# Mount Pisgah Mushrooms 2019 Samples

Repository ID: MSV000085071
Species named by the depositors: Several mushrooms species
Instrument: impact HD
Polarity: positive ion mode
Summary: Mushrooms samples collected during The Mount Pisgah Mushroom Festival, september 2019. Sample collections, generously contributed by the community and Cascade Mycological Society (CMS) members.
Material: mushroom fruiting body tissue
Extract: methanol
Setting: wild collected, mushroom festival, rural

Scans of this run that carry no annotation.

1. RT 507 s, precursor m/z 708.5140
mz_values = np.array([551.326, 607.390, 663.456, 495.264, 664.456, 608.395, 496.268, 552.332, 439.199, 365.095, 665.459, 708.513, 440.201, 553.340, 176.044, 609.393, 86.066, 705.553, 497.267, 258.966])
intensity_values = np.array([999, 820, 630, 618, 379, 350, 326, 323, 119, 114, 111, 100, 79, 66, 65, 57, 54, 47, 45, 44])

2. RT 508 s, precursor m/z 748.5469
mz_values = np.array([86.066, 607.392, 663.456, 551.327, 495.263, 88.082, 87.069, 608.393, 664.460])
intensity_values = np.array([999, 128, 126, 116, 95, 84, 74, 47, 42])

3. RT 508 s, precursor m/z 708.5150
mz_values = np.array([551.327, 607.391, 495.261, 663.455, 608.395, 552.331, 664.459, 496.266, 665.456, 708.518, 439.200, 609.398, 553.344, 133.994, 705.514])
intensity_values = np.array([999, 961, 914, 654, 438, 423, 407, 252, 146, 139, 135, 95, 58, 52, 43])

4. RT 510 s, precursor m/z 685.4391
mz_values = np.array([685.439, 683.435])
intensity_values = np.array([999, 23])

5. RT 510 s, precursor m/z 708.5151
mz_values = np.array([607.392, 551.327, 663.455, 495.264, 608.395, 664.459, 552.332, 496.267, 609.400, 439.198, 665.462, 553.328, 497.269, 708.519])
intensity_values = np.array([999, 930, 775, 710, 483, 400, 318, 267, 101, 98, 93, 71, 65, 59])

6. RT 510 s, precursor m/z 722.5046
mz_values = np.array([685.438, 686.442, 551.325, 607.393, 495.264, 663.455, 608.395, 552.331, 664.456, 496.266])
intensity_values = np.array([999, 312, 230, 201, 186, 162, 89, 80, 77, 44])

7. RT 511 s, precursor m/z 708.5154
mz_values = np.array([495.262, 607.393, 551.328, 663.455, 664.459, 608.393, 552.333, 496.267, 439.198, 665.472, 609.399, 553.331, 184.961, 708.508, 440.196, 365.098, 705.522, 497.262, 383.136])
intensity_values = np.array([999, 888, 859, 670, 469, 457, 305, 272, 173, 90, 88, 83, 79, 71, 69, 68, 62, 51, 46])

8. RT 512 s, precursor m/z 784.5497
mz_values = np.array([184.053, 122.070, 607.390, 105.043, 608.392, 551.325, 663.454, 124.061, 664.462, 552.332, 782.572, 176.045, 185.057, 203.031, 244.064, 86.066, 495.258, 739.422, 185.959, 579.434])
intensity_values = np.array([999, 342, 182, 172, 129, 120, 116, 97, 92, 75, 59, 59, 57, 50, 49, 47, 45, 42, 40, 40])

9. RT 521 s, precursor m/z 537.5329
mz_values = np.array([282.265, 283.272, 299.293, 281.282, 300.295])
intensity_values = np.array([999, 168, 167, 159, 78])

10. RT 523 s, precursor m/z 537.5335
mz_values = np.array([282.266, 299.293, 283.269, 281.280, 300.296, 184.958])
intensity_values = np.array([999, 247, 163, 156, 43, 40])

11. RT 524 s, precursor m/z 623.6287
mz_values = np.array([622.028, 86.067, 282.266, 299.293, 537.534, 540.003, 281.282, 283.269, 558.019, 538.540])
intensity_values = np.array([999, 355, 339, 237, 130, 97, 90, 63, 53, 48])

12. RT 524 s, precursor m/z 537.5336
mz_values = np.array([282.266, 299.293, 283.268, 281.282, 300.293])
intensity_values = np.array([999, 191, 177, 150, 57])

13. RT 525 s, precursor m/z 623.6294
mz_values = np.array([622.028, 282.267, 86.066, 299.293, 540.006, 281.281, 537.535])
intensity_values = np.array([999, 196, 194, 137, 122, 65, 47])

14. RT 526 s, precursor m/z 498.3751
mz_values = np.array([236.133, 498.374, 184.959, 480.366, 237.138, 365.096, 200.956, 176.045, 144.079, 86.066, 481.363, 203.033, 90.947, 162.027])
intensity_values = np.array([999, 847, 231, 169, 144, 118, 100, 88, 66, 64, 60, 60, 48, 44])

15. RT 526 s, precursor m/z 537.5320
mz_values = np.array([282.265, 299.295, 281.281, 283.270, 300.296, 184.959, 176.044, 192.986, 200.951, 86.067, 256.249, 162.027])
intensity_values = np.array([999, 192, 168, 168, 84, 73, 68, 65, 53, 51, 45, 41])

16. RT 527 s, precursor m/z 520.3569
mz_values = np.array([433.287, 434.287, 184.958, 517.368, 520.355, 176.044, 518.366, 178.025, 417.290, 191.018, 200.957, 178.972, 202.025, 341.191, 220.088, 162.026, 133.994, 418.293, 435.301, 214.999, 123.016, 205.052])
intensity_values = np.array([999, 331, 287, 287, 242, 224, 155, 143, 138, 136, 112, 86, 85, 85, 84, 80, 70, 66, 65, 64, 63, 63])

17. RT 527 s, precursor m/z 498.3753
mz_values = np.array([236.132, 498.375, 365.098, 237.139, 480.364, 184.960, 162.028, 144.079, 86.067, 200.955, 205.047])
intensity_values = np.array([999, 670, 269, 124, 122, 104, 103, 74, 70, 65, 62])

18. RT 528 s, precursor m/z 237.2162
mz_values = np.array([237.216, 167.131, 198.202, 97.049, 123.068])
intensity_values = np.array([999, 614, 120, 97, 54])

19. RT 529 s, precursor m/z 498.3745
mz_values = np.array([236.133, 498.374, 184.959, 365.093, 480.364, 237.138, 191.022, 176.049, 178.022, 481.360, 495.462, 184.872, 162.026, 200.955, 160.012, 175.017])
intensity_values = np.array([999, 757, 294, 207, 143, 139, 122, 90, 84, 68, 64, 53, 52, 42, 41, 41])

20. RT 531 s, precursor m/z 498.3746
mz_values = np.array([236.133, 498.376, 184.957, 365.097, 237.136, 480.359, 176.046, 86.066, 144.077, 409.290])
intensity_values = np.array([999, 924, 305, 195, 161, 129, 114, 104, 103, 44])

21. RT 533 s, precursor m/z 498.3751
mz_values = np.array([236.132, 498.374, 184.959, 365.096, 480.364, 176.048, 237.137, 409.282, 184.873, 131.043, 158.942, 162.026, 481.369, 200.957, 191.015, 86.067, 337.267, 263.226])
intensity_values = np.array([999, 912, 206, 169, 150, 100, 95, 65, 64, 61, 60, 56, 52, 52, 51, 48, 46, 40])

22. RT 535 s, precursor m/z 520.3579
mz_values = np.array([433.285, 517.368, 434.288, 176.044, 178.021, 520.359, 417.290, 184.959, 200.953, 365.099, 205.051, 134.978, 518.369, 162.026, 158.940, 182.943, 435.296, 220.041, 178.967, 176.008, 132.963, 122.071])
intensity_values = np.array([999, 315, 235, 205, 148, 144, 135, 118, 116, 98, 94, 93, 87, 79, 77, 75, 72, 67, 62, 61, 59, 54])

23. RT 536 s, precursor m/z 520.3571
mz_values = np.array([433.285, 184.960, 517.365, 520.355, 434.294, 176.044, 435.307, 200.954, 205.050, 178.022, 162.026, 518.373, 417.291, 218.057, 220.037, 365.089, 418.297, 338.045, 212.992, 362.958, 202.018, 160.014])
intensity_values = np.array([999, 329, 327, 297, 266, 218, 175, 169, 169, 166, 134, 129, 113, 101, 88, 81, 72, 69, 64, 61, 61, 55])

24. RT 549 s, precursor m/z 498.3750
mz_values = np.array([236.132, 498.375, 365.096, 480.364, 237.135, 481.367])
intensity_values = np.array([999, 699, 157, 142, 115, 56])

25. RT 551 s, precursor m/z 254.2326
mz_values = np.array([212.219, 124.014, 213.223, 254.231, 105.041, 83.055, 184.958, 97.075, 157.154, 157.067, 128.118])
intensity_values = np.array([999, 418, 160, 120, 105, 89, 61, 60, 49, 47, 46])

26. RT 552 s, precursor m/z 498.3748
mz_values = np.array([236.133, 498.375, 365.096, 480.363, 237.136, 481.368, 144.077])
intensity_values = np.array([999, 757, 353, 126, 122, 50, 50])

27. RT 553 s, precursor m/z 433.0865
mz_values = np.array([365.096, 366.100, 203.033, 176.992, 90.947, 158.941, 104.964, 387.079])
intensity_values = np.array([999, 134, 113, 60, 57, 55, 43, 42])

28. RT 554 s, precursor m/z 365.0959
mz_values = np.array([365.098, 90.947, 158.941, 226.935, 203.032, 184.865, 160.012, 305.077, 162.029])
intensity_values = np.array([999, 232, 179, 145, 136, 73, 46, 35, 31])

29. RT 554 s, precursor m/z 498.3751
mz_values = np.array([236.132, 498.375, 365.096, 480.367, 237.136, 158.940, 226.934, 481.367, 144.077, 90.947])
intensity_values = np.array([999, 756, 312, 182, 146, 92, 78, 57, 56, 48])

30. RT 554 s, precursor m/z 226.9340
mz_values = np.array([184.186, 90.946, 185.188, 127.009, 83.055, 128.117, 97.071, 109.071, 111.090, 161.946, 142.136])
intensity_values = np.array([999, 204, 152, 77, 60, 52, 50, 49, 47, 43, 40])
